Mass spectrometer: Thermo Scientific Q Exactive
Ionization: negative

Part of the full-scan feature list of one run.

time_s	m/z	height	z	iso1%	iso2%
184	206.049	4.2e4	-	-	-
184	197.082	4.0e4	-	-	-
184	170.046	3.9e4	-	-	-
184	125.024	3.5e4	-	-	-
184	271.047	3.5e4	-	-	-
184	162.982	3.3e4	-	-	-
185	135.030	3.6e5	-	-	-
185	171.066	3.4e5	-	-	-
185	337.044	3.2e5	1	11	-
185	238.039	2.3e5	-	-	-
185	157.051	2.0e5	-	-	-
185	184.958	1.9e5	-	-	-
185	144.030	1.7e5	-	-	-
185	231.087	1.6e5	-	-	-
185	203.092	1.6e5	-	-	-
185	527.133	1.5e5	-	-	-
185	173.057	1.4e5	-	-	-
185	217.108	1.2e5	-	-	-
185	217.072	1.2e5	-	-	-
185	263.113	1.2e5	-	-	-
185	201.040	1.1e5	-	-	-
185	215.056	1.0e5	-	-	-
185	179.056	9.8e4	-	-	-
185	149.045	8.2e4	-	-	-
185	221.067	7.9e4	-	-	-
185	299.092	7.5e4	-	-	-
185	279.094	7.3e4	-	-	-
185	209.012	6.7e4	-	-	-
185	97.029	6.2e4	-	-	-
185	231.081	5.7e4	-	-	-
185	235.082	5.5e4	-	-	-
185	133.014	5.4e4	-	-	-
185	217.035	5.0e4	-	-	-
185	156.030	4.9e4	-	-	-
185	158.020	4.6e4	-	-	-
185	273.098	4.6e4	-	-	-
185	215.067	4.6e4	-	-	-
185	81.953	4.5e4	-	-	-
185	333.043	3.8e4	-	-	-
185	230.103	3.6e4	-	-	-
185	167.046	3.2e4	-	-	-
185	71.013	3.2e5	-	-	-
185	122.976	3.1e5	-	-	-
185	265.083	2.4e5	-	-	-
185	249.022	2.3e5	-	-	-
185	125.007	2.3e5	-	-	-
185	207.051	2.2e5	-	-	-
185	219.087	2.0e5	-	-	-
185	154.966	1.3e5	-	-	-
185	278.070	1.1e5	-	-	-
185	125.004	1.0e5	-	-	-
185	201.113	9.5e4	-	-	-
185	207.956	8.0e4	-	-	-
185	261.098	7.2e4	-	-	-
185	247.082	7.0e4	-	-	-
185	249.098	7.0e4	-	-	-
185	182.997	6.8e4	-	-	-
185	199.061	6.7e4	-	-	-
185	182.046	6.3e4	-	-	-
185	142.051	6.2e4	-	-	-
185	166.018	5.5e4	-	-	-
185	185.045	5.4e4	-	-	-
185	145.062	4.6e4	-	-	-
185	155.035	3.8e4	-	-	-
185	259.082	3.8e4	-	-	-
185	111.947	3.5e4	-	-	-
185	172.025	3.3e4	-	-	-
186	271.004	3.1e5	-	-	-
186	144.958	2.5e5	-	-	-
186	189.077	2.4e5	-	-	-
186	236.974	1.5e5	-	-	-
186	94.030	1.2e5	-	-	-
186	106.981	1.2e5	-	-	-
186	203.056	1.1e5	-	-	-
186	93.035	1.1e5	-	-	-
186	143.035	1.1e5	-	-	-
186	229.072	7.5e4	-	-	-
186	210.008	7.2e4	-	-	-
186	220.028	6.8e4	-	-	-
186	206.075	6.6e4	-	-	-
186	168.981	5.5e4	-	-	-
186	262.002	5.4e4	-	-	-
186	177.040	5.4e4	-	-	-
186	120.987	4.8e4	-	-	-
186	200.986	4.5e4	-	-	-
186	128.045	4.0e4	-	-	-
186	233.066	3.9e4	-	-	-
186	167.002	3.7e4	-	-	-
186	99.006	3.0e5	-	-	-
186	123.963	2.8e5	-	-	-
186	96.960	2.4e5	-	-	-
186	150.023	9.7e4	-	-	-
186	124.991	8.5e4	-	-	-
186	233.155	7.9e4	-	-	-
186	246.005	7.3e4	-	-	-
186	86.025	7.2e4	-	-	-
186	80.965	6.0e4	-	-	-
186	194.997	4.8e4	-	-	-
186	139.040	3.9e4	-	-	-
186	156.067	3.8e4	-	-	-
186	225.023	3.7e4	-	-	-
186	174.085	3.6e4	-	-	-
187	182.009	1.1e5	-	-	-
187	100.040	6.9e4	-	-	-
187	257.103	4.3e4	-	-	-
187	268.049	3.7e4	-	-	-
188	96.045	2.5e5	-	-	-
188	184.025	1.9e5	-	-	-
188	191.056	1.1e5	-	-	-
188	95.980	4.9e4	-	-	-
188	76.970	4.6e4	-	-	-
188	163.076	3.4e4	-	-	-
188	118.005	3.2e4	-	-	-
188	253.086	2.9e5	-	-	-
188	201.077	2.2e5	-	-	-
188	144.075	3.2e4	-	-	-
189	173.045	2.8e5	-	-	-
189	158.009	2.0e5	-	-	-
189	231.124	4.4e4	-	-	-
189	132.900	3.8e4	-	-	-
189	96.977	3.2e4	-	-	-
189	175.061	3.3e5	-	-	-
189	136.892	2.9e5	-	-	-
189	202.072	1.2e5	-	-	-
189	138.971	1.1e5	-	-	-
189	135.895	1.0e5	-	-	-
189	166.996	8.0e4	-	-	-
190	82.030	1.5e5	-	-	-
190	292.011	5.6e4	-	-	-
190	141.092	4.2e4	-	-	-
190	78.919	3.8e4	-	-	-
190	313.993	3.2e4	-	-	-
191	82.041	8.3e4	-	-	-
191	229.992	6.8e4	-	-	-
191	125.061	5.3e4	-	-	-
191	115.921	3.5e4	-	-	-
191	185.082	2.2e5	-	-	-
191	101.061	1.9e5	-	-	-
191	254.034	1.3e5	-	-	-
191	137.072	3.9e4	-	-	-
191	139.015	3.7e4	-	-	-
191	154.051	3.3e4	-	-	-
191	190.036	3.3e4	-	-	-
191	329.160	3.3e4	-	-	-
192	348.087	1.6e5	-	-	-
192	459.327	9.4e4	-	-	-
192	213.052	5.0e4	-	-	-
192	271.119	4.3e4	-	-	-
192	315.181	4.3e4	-	-	-
192	173.118	4.1e4	-	-	-
192	287.150	3.9e4	-	-	-
192	138.056	3.3e4	-	-	-
192	99.045	1.5e5	-	-	-
192	196.011	5.3e4	-	-	-
192	149.061	5.0e4	-	-	-
192	294.179	3.7e4	-	-	-
192	154.947	3.3e4	-	-	-
193	256.236	3.0e5	-	-	-
193	131.071	2.0e5	-	-	-
193	265.075	1.4e5	-	-	-
193	291.145	8.6e4	-	-	-
193	301.166	6.8e4	-	-	-
193	206.942	6.2e4	-	-	-
193	271.228	5.9e4	-	-	-
193	92.928	4.3e4	-	-	-
193	405.213	3.8e4	-	-	-
193	345.155	3.2e4	-	-	-
193	393.213	3.1e4	-	-	-
194	226.075	1.3e5	-	-	-
194	227.202	1.1e5	-	-	-
194	339.200	8.7e4	-	-	-
194	333.155	8.1e4	-	-	-
194	180.033	7.2e4	-	-	-
194	335.171	6.5e4	-	-	-
194	213.094	6.3e4	-	-	-
194	269.248	5.0e4	-	-	-
194	260.122	3.8e4	-	-	-
194	241.156	3.8e4	-	-	-
194	351.166	3.6e4	-	-	-
194	295.264	3.5e4	-	-	-
194	83.050	3.2e4	-	-	-
194	293.176	1.7e5	-	-	-
194	243.124	1.0e5	-	-	-
194	205.160	6.7e4	-	-	-
194	188.046	5.9e4	-	-	-
194	391.197	4.6e4	-	-	-
194	236.096	4.6e4	-	-	-
194	105.046	3.8e4	-	-	-
194	239.129	3.5e4	-	-	-
194	426.198	3.4e4	-	-	-
194	123.045	3.1e4	-	-	-
195	126.056	1.9e5	-	-	-
195	119.947	7.4e4	-	-	-
195	94.925	3.3e4	-	-	-
195	156.060	3.3e4	-	-	-
195	131.084	2.5e5	-	-	-
195	156.001	1.3e5	-	-	-
195	299.201	8.4e4	-	-	-
195	252.083	3.2e4	-	-	-
196	114.936	2.2e5	-	-	-
